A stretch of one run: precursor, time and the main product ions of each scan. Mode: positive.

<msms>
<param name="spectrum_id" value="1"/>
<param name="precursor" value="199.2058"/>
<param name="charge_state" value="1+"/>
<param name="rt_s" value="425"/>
<mz_values>55.0549 57.0706 63.9842 69.0704 71.0861 74.0969 83.0860 97.1015 111.1173</mz_values>
<intensity_values>56 29 7 100 8 4 52 24 3</intensity_values>
</msms>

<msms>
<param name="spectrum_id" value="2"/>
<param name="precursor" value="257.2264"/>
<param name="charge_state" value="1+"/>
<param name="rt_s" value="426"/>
<mz_values>81.0704 95.0859 105.0701 107.0858 109.1014 111.1170 119.0856 133.1012 135.1169 147.1167 149.1324 161.1324 175.1482 257.2263</mz_values>
<intensity_values>34 52 75 27 40 69 41 31 35 50 35 63 41 100</intensity_values>
</msms>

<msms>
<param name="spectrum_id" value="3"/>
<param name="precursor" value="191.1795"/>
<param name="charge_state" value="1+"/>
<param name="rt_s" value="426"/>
<mz_values>55.0550 69.0705 81.0704 83.0860 93.0703 95.0859 97.1016 107.0858 109.1014 121.1013 123.1169 135.1168 149.1324 191.1794</mz_values>
<intensity_values>5 22 10 14 21 65 9 38 33 69 7 56 15 100</intensity_values>
</msms>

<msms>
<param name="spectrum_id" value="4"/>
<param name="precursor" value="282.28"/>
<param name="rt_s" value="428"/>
<mz_values>55.0185 55.0549 57.0706 69.0705 72.0450 81.0703 83.0860 95.0859 97.1016 111.1171 121.1011 226.2165 227.2200 282.2790</mz_values>
<intensity_values>3 2 8 7 11 2 6 2 4 2 2 50 4 100</intensity_values>
</msms>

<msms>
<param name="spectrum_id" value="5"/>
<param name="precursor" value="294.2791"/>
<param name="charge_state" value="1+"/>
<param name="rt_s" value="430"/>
<mz_values>55.0549 57.0706 67.0548 69.0704 71.0861 81.0339 81.0704 83.0860 95.0495 95.0858 97.1015 109.1014 224.2006 294.2789</mz_values>
<intensity_values>7 14 8 16 14 12 11 14 6 12 7 8 11 100</intensity_values>
</msms>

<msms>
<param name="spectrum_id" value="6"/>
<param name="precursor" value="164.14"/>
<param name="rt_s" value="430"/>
<mz_values>72.9377 90.9482 99.9484 113.9640 131.9743 164.1434</mz_values>
<intensity_values>24 9 3 87 22 100</intensity_values>
</msms>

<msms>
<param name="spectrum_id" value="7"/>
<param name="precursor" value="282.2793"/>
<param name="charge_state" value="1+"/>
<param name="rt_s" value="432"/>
<mz_values>55.0185 55.0549 57.0705 69.0704 71.0861 72.0449 81.0703 83.0859 95.0858 97.1014 109.1011 135.1170 226.2162 282.2787</mz_values>
<intensity_values>3 5 14 12 4 11 4 10 5 8 4 3 52 100</intensity_values>
</msms>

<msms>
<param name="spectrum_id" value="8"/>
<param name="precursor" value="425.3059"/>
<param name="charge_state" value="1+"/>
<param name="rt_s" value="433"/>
<mz_values>69.0705 81.0704 83.0860 95.0859 107.0859 109.1015 119.0857 121.1013 123.1168 135.1168 147.1169 189.0910 231.1380 407.2933</mz_values>
<intensity_values>100 43 47 49 50 42 32 31 25 30 24 42 36 26</intensity_values>
</msms>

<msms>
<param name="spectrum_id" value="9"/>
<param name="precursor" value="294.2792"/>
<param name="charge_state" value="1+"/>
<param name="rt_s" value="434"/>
<mz_values>57.0706 67.0549 69.0705 71.0861 81.0340 81.0704 83.0859 93.0704 95.0495 95.0858 97.1015 109.1013 224.2006 294.2789</mz_values>
<intensity_values>15 15 24 12 12 24 19 12 12 21 12 18 11 100</intensity_values>
</msms>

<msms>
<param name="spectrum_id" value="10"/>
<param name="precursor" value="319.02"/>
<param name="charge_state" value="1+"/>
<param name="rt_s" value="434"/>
<mz_values>118.0414 135.0441 182.9950 192.9790 210.9899 211.9935 224.9692 229.0004 234.0059 305.0679</mz_values>
<intensity_values>4 3 7 10 100 4 4 7 13 16</intensity_values>
</msms>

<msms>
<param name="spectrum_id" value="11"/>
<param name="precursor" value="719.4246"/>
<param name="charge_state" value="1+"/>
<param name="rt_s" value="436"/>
<mz_values>63.9191 94.0270 163.0484 301.1782 370.1991 441.2361 442.2396 719.4243</mz_values>
<intensity_values>3 1 1 1 8 19 2 100</intensity_values>
</msms>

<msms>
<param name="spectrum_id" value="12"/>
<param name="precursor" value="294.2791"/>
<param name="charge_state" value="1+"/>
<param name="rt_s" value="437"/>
<mz_values>55.0548 57.0705 67.0547 69.0704 74.0969 81.0339 81.0702 83.0859 95.0493 95.0857 97.1013 109.1012 238.2159 294.2786</mz_values>
<intensity_values>6 27 7 13 5 10 9 13 6 10 9 7 12 100</intensity_values>
</msms>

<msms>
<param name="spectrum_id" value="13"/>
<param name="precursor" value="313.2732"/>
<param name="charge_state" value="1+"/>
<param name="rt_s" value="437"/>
<mz_values>55.0549 57.0341 57.0705 67.0547 69.0703 71.0860 81.0703 83.0859 85.1015 95.0857 97.1014 109.1012 123.1168 313.2733</mz_values>
<intensity_values>10 29 100 13 18 74 23 18 47 36 11 18 8 10</intensity_values>
</msms>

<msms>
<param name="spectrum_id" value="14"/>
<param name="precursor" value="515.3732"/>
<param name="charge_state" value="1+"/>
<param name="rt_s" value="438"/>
<mz_values>95.0858 119.0857 121.1014 133.1010 135.1171 147.1168 187.1481 189.1637 201.1640 203.1797 205.1585 255.2100 373.2736 469.3676</mz_values>
<intensity_values>34 31 26 25 37 35 36 100 72 36 40 25 29 93</intensity_values>
</msms>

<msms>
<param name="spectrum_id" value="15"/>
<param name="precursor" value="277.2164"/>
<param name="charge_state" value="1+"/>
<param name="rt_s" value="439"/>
<mz_values>55.0549 67.0548 69.0704 79.0547 81.0703 93.0702 95.0858 107.0858 109.1014 121.1013 133.1012 135.1168 147.1167 149.1324</mz_values>
<intensity_values>17 28 21 55 45 100 37 64 19 63 19 54 17 23</intensity_values>
</msms>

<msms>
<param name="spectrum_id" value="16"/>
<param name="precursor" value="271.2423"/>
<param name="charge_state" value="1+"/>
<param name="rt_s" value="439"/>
<mz_values>81.0704 95.0860 107.0859 109.1015 121.1014 123.1170 135.1170 149.1326 161.1326 163.1484 175.1482 201.1640 215.1796 271.2421</mz_values>
<intensity_values>41 49 39 54 38 25 39 30 30 27 28 30 39 100</intensity_values>
</msms>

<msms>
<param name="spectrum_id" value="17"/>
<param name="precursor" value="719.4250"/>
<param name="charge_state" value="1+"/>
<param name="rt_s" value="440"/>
<mz_values>94.0269 169.0160 174.9912 185.0124 189.0070 203.0215 225.0425 301.1791 370.2006 441.2370 442.2385 663.3639 719.4256</mz_values>
<intensity_values>1 1 1 1 3 1 1 1 8 21 2 1 100</intensity_values>
</msms>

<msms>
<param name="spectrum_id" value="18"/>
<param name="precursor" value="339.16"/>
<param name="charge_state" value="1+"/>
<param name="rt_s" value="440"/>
<mz_values>132.9960 159.0117 167.0168 169.0326 171.0117 172.9907 173.0269 176.9858 187.0065 189.0061 191.0014 201.0224 205.0172 227.0379</mz_values>
<intensity_values>17 23 17 20 23 34 18 61 46 22 100 21 26 25</intensity_values>
</msms>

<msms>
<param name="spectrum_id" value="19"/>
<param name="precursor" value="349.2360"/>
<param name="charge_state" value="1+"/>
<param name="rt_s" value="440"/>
<mz_values>95.0859 127.0510 163.0756 195.0994 209.1150 235.1308 249.1472 328.9282 331.1903 342.9078 349.2350</mz_values>
<intensity_values>4 4 4 38 19 100 29 3 4 4 83</intensity_values>
</msms>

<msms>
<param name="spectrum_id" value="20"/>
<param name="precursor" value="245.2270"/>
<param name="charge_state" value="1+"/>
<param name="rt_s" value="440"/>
<mz_values>81.0706 93.0704 95.0861 105.0704 107.0860 109.1017 119.0859 121.1015 133.1015 147.1171 149.1328 161.1327 175.1485 245.2267</mz_values>
<intensity_values>57 37 62 41 36 34 56 48 73 64 33 68 49 100</intensity_values>
</msms>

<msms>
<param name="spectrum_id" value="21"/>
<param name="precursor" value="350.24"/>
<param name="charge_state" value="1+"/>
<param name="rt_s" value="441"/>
<mz_values>81.0708 195.1003 196.1026 209.1150 235.1309 236.1341 249.1469 250.1520 331.1890 333.2036 350.2402</mz_values>
<intensity_values>4 44 7 22 100 23 39 7 5 4 39</intensity_values>
</msms>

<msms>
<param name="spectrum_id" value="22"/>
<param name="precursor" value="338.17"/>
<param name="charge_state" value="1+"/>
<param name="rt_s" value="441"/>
<mz_values>131.0004 157.0160 165.0211 167.0367 169.0159 170.9954 171.0315 174.9902 185.0111 189.0058 191.0010 199.0266 203.0212 225.0421</mz_values>
<intensity_values>24 26 19 21 24 37 19 60 49 100 30 22 24 20</intensity_values>
</msms>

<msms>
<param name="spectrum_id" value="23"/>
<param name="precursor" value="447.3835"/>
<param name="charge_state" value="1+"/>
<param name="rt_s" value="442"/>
<mz_values>69.0705 71.0861 81.0704 93.0703 95.0859 107.0858 109.1016 121.1012 135.1168 147.1168 149.1323 173.1324 247.2422 411.3627</mz_values>
<intensity_values>32 25 27 23 45 100 34 43 24 30 26 22 28 42</intensity_values>
</msms>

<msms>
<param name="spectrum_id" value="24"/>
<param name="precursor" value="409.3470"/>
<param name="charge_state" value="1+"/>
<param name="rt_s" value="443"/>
<mz_values>81.0703 95.0858 107.0857 109.1013 121.1012 135.0804 135.1167 149.1322 163.1478 175.1479 187.1478 189.1635 203.1792 205.1584</mz_values>
<intensity_values>44 100 57 66 53 48 38 43 47 54 44 43 80 39</intensity_values>
</msms>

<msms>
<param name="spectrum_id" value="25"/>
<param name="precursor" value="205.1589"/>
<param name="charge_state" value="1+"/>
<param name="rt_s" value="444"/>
<mz_values>63.9943 95.0860 107.0859 113.9639 119.0858 121.1014 145.1012 149.0962 161.1324 163.1118 163.1481 164.1150 187.1483 205.1589</mz_values>
<intensity_values>7 6 23 16 11 17 9 12 7 100 10 8 9 23</intensity_values>
</msms>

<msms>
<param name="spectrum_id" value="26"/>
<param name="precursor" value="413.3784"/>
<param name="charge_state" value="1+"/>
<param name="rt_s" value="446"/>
<mz_values>57.0706 69.0705 71.0862 81.0704 95.0859 105.0701 107.0859 109.1014 133.1012 145.1013 147.1169 159.1168 173.1324 395.3673</mz_values>
<intensity_values>45 61 41 72 81 51 44 49 48 40 41 100 43 39</intensity_values>
</msms>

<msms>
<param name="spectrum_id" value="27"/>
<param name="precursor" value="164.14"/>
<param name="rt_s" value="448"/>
<mz_values>72.9377 90.9481 113.9639 119.0493 131.9743 147.0440 164.1433</mz_values>
<intensity_values>25 8 87 12 19 58 100</intensity_values>
</msms>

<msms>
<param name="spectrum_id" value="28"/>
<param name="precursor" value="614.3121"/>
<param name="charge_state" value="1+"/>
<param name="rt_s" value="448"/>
<mz_values>89.0602 290.0814 305.0681 306.0718 318.0761 319.0838 320.0914 321.0948</mz_values>
<intensity_values>8 10 33 3 36 100 72 4</intensity_values>
</msms>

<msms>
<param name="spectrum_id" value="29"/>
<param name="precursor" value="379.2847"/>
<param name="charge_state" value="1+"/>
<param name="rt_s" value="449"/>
<mz_values>55.0549 67.0548 69.0705 79.0547 81.0704 83.0859 93.0703 95.0859 107.0858 109.1014 119.0856 121.1012 123.1169 133.1011</mz_values>
<intensity_values>16 82 28 20 100 19 24 93 17 46 12 15 21 12</intensity_values>
</msms>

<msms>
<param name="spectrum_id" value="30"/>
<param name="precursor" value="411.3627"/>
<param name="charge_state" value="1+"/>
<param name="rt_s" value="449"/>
<mz_values>69.0705 81.0704 95.0859 107.0858 109.1015 121.1013 135.1169 147.1169 149.1324 161.1324 163.1483 175.1481 189.1638 203.1794</mz_values>
<intensity_values>31 49 100 42 65 61 53 30 39 35 35 43 45 30</intensity_values>
</msms>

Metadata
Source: Euphorbiaceae
Instrument: Q-Exactive Plus
Study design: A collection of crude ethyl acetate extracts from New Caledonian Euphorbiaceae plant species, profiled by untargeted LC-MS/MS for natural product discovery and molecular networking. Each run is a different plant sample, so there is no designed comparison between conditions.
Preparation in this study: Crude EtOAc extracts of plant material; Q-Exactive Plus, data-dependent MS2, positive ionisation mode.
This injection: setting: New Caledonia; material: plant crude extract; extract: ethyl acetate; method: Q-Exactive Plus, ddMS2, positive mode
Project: New Caledonian Euphorbiaceae part1
